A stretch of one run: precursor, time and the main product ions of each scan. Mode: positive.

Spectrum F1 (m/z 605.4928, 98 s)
mz=137.923 int=10
mz=152.948 int=53
mz=155.934 int=20
mz=170.958 int=100
mz=188.971 int=13
mz=545.490 int=62
mz=545.995 int=17
mz=546.490 int=10
mz=565.967 int=10
mz=575.489 int=13

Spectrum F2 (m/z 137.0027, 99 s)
mz=77.987 int=48
mz=86.004 int=43
mz=86.992 int=71
mz=87.928 int=9
mz=88.990 int=8
mz=95.009 int=100
mz=95.998 int=89
mz=97.003 int=16
mz=104.015 int=58
mz=116.006 int=24

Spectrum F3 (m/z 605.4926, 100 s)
mz=152.948 int=37
mz=155.934 int=14
mz=170.958 int=84
mz=188.968 int=19
mz=536.484 int=14
mz=545.490 int=100
mz=545.993 int=19
mz=546.489 int=9
mz=566.482 int=8
mz=575.488 int=22

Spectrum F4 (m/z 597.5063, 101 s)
mz=154.984 int=13
mz=247.931 int=12
mz=451.492 int=11
mz=507.501 int=8
mz=519.489 int=33
mz=519.992 int=9
mz=528.497 int=100
mz=529.001 int=19
mz=529.491 int=9
mz=537.503 int=10

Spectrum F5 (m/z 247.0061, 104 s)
mz=140.997 int=16
mz=143.013 int=41
mz=143.984 int=23
mz=153.893 int=20
mz=159.008 int=100
mz=168.917 int=17
mz=168.992 int=22
mz=171.905 int=26
mz=186.928 int=50
mz=187.003 int=65

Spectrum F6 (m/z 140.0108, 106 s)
mz=78.995 int=35
mz=79.020 int=14
mz=80.990 int=21
mz=90.988 int=12
mz=97.008 int=88
mz=99.004 int=100
mz=101.992 int=40
mz=104.961 int=22
mz=110.012 int=27
mz=131.951 int=16

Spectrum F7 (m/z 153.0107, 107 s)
mz=78.997 int=28
mz=97.008 int=100
mz=101.013 int=28
mz=104.995 int=34
mz=110.013 int=12
mz=118.017 int=12
mz=123.008 int=20
mz=140.980 int=30
mz=141.018 int=27
mz=141.990 int=16

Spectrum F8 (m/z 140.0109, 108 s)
mz=78.995 int=19
mz=97.008 int=86
mz=99.003 int=100
mz=101.007 int=29
mz=104.956 int=22
mz=110.010 int=25
mz=117.016 int=35
mz=119.013 int=22
mz=124.966 int=77
mz=125.972 int=19

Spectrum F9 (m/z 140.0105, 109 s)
mz=80.990 int=13
mz=88.993 int=10
mz=97.007 int=100
mz=99.004 int=32
mz=101.993 int=11
mz=108.990 int=11
mz=117.005 int=10
mz=124.963 int=13
mz=125.002 int=18
mz=125.974 int=20

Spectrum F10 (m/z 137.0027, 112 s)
mz=77.986 int=25
mz=86.001 int=21
mz=86.993 int=54
mz=87.993 int=12
mz=95.009 int=100
mz=95.105 int=7
mz=95.997 int=77
mz=97.003 int=16
mz=104.014 int=36
mz=125.012 int=10

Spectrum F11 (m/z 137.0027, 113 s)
mz=77.000 int=7
mz=77.987 int=33
mz=86.003 int=15
mz=86.992 int=60
mz=95.008 int=100
mz=95.999 int=73
mz=102.955 int=6
mz=104.015 int=43
mz=116.006 int=13
mz=125.010 int=8

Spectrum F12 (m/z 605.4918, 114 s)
mz=152.948 int=52
mz=155.933 int=21
mz=170.958 int=87
mz=171.961 int=7
mz=173.945 int=8
mz=188.969 int=17
mz=545.489 int=100
mz=545.992 int=11
mz=565.972 int=9
mz=575.490 int=14

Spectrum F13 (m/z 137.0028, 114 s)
mz=77.987 int=18
mz=86.003 int=40
mz=86.991 int=84
mz=95.009 int=74
mz=95.998 int=100
mz=99.005 int=12
mz=104.015 int=59
mz=107.992 int=9
mz=116.006 int=39
mz=125.013 int=14

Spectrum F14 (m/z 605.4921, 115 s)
mz=137.923 int=11
mz=152.948 int=45
mz=155.935 int=13
mz=170.959 int=100
mz=188.969 int=20
mz=321.924 int=12
mz=536.482 int=19
mz=545.489 int=96
mz=545.985 int=17
mz=575.491 int=14

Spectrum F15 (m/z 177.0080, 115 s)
mz=86.002 int=22
mz=86.999 int=21
mz=95.009 int=100
mz=96.006 int=42
mz=97.001 int=13
mz=104.015 int=50
mz=105.013 int=10
mz=116.006 int=30
mz=117.004 int=20
mz=126.009 int=11

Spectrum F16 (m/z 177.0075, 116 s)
mz=76.998 int=11
mz=86.003 int=24
mz=86.996 int=20
mz=95.009 int=100
mz=96.007 int=19
mz=97.004 int=9
mz=104.014 int=35
mz=116.006 int=21
mz=117.004 int=14
mz=118.001 int=13

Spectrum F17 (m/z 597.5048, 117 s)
mz=133.066 int=29
mz=195.036 int=21
mz=247.059 int=25
mz=273.073 int=55
mz=275.057 int=61
mz=451.488 int=21
mz=519.496 int=30
mz=528.489 int=100
mz=528.991 int=28
mz=529.493 int=17

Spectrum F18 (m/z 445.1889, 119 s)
mz=105.070 int=15
mz=107.050 int=100
mz=133.065 int=23
mz=134.077 int=4
mz=145.066 int=11
mz=147.078 int=5
mz=162.969 int=4
mz=173.096 int=4
mz=225.021 int=8
mz=234.987 int=4

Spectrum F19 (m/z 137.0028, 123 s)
mz=77.986 int=38
mz=86.002 int=23
mz=86.991 int=49
mz=87.992 int=10
mz=95.009 int=100
mz=95.999 int=64
mz=104.014 int=42
mz=105.002 int=9
mz=116.006 int=23
mz=125.012 int=13

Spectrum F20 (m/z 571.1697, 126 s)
mz=186.031 int=3
mz=201.057 int=22
mz=230.057 int=6
mz=231.066 int=4
mz=232.041 int=8
mz=247.060 int=40
mz=261.038 int=3
mz=409.114 int=100
mz=410.115 int=17
mz=571.167 int=5

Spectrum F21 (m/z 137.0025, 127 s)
mz=76.996 int=9
mz=77.987 int=7
mz=86.004 int=16
mz=86.992 int=45
mz=95.009 int=100
mz=95.998 int=39
mz=97.000 int=6
mz=104.014 int=41
mz=105.005 int=6
mz=116.008 int=10

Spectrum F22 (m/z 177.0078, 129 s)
mz=86.003 int=28
mz=87.999 int=10
mz=95.009 int=100
mz=96.005 int=32
mz=97.004 int=11
mz=104.015 int=37
mz=105.014 int=15
mz=116.006 int=17
mz=117.004 int=11
mz=125.010 int=11

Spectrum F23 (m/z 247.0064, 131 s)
mz=125.003 int=26
mz=140.995 int=22
mz=143.013 int=68
mz=143.984 int=62
mz=153.896 int=28
mz=159.009 int=100
mz=168.993 int=33
mz=187.002 int=70
mz=203.034 int=41
mz=232.037 int=64

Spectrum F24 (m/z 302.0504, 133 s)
mz=110.976 int=12
mz=128.988 int=13
mz=137.012 int=13
mz=154.013 int=15
mz=187.040 int=17
mz=203.037 int=23
mz=223.942 int=14
mz=232.038 int=100
mz=237.028 int=11
mz=247.060 int=90

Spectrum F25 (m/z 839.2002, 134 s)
mz=232.042 int=2
mz=247.059 int=13
mz=248.065 int=3
mz=409.113 int=5
mz=410.115 int=2
mz=416.066 int=2
mz=431.095 int=100
mz=432.101 int=19
mz=433.069 int=10

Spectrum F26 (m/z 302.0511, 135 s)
mz=124.990 int=17
mz=134.980 int=13
mz=145.085 int=14
mz=155.019 int=33
mz=196.961 int=11
mz=203.051 int=12
mz=223.946 int=26
mz=232.035 int=63
mz=247.059 int=100
mz=278.083 int=11

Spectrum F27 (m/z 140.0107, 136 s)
mz=80.991 int=11
mz=97.008 int=100
mz=99.005 int=55
mz=104.959 int=14
mz=110.990 int=9
mz=118.996 int=17
mz=119.009 int=17
mz=122.970 int=11
mz=124.967 int=26
mz=125.960 int=11

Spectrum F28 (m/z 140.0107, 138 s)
mz=78.994 int=18
mz=93.977 int=18
mz=97.007 int=100
mz=99.003 int=46
mz=104.960 int=46
mz=106.958 int=22
mz=110.011 int=20
mz=114.983 int=22
mz=117.014 int=43
mz=124.996 int=21

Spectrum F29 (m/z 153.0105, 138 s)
mz=78.996 int=41
mz=90.949 int=13
mz=91.953 int=9
mz=97.006 int=100
mz=101.013 int=25
mz=110.019 int=11
mz=123.008 int=39
mz=123.976 int=12
mz=140.983 int=32
mz=141.017 int=15

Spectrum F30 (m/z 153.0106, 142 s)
mz=74.930 int=37
mz=78.995 int=55
mz=97.010 int=82
mz=101.014 int=77
mz=108.989 int=41
mz=110.020 int=53
mz=118.016 int=44
mz=123.007 int=96
mz=140.981 int=60
mz=141.017 int=100

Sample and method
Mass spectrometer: Maxis II HD Bruker q-TOF
This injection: run type: standard
Study: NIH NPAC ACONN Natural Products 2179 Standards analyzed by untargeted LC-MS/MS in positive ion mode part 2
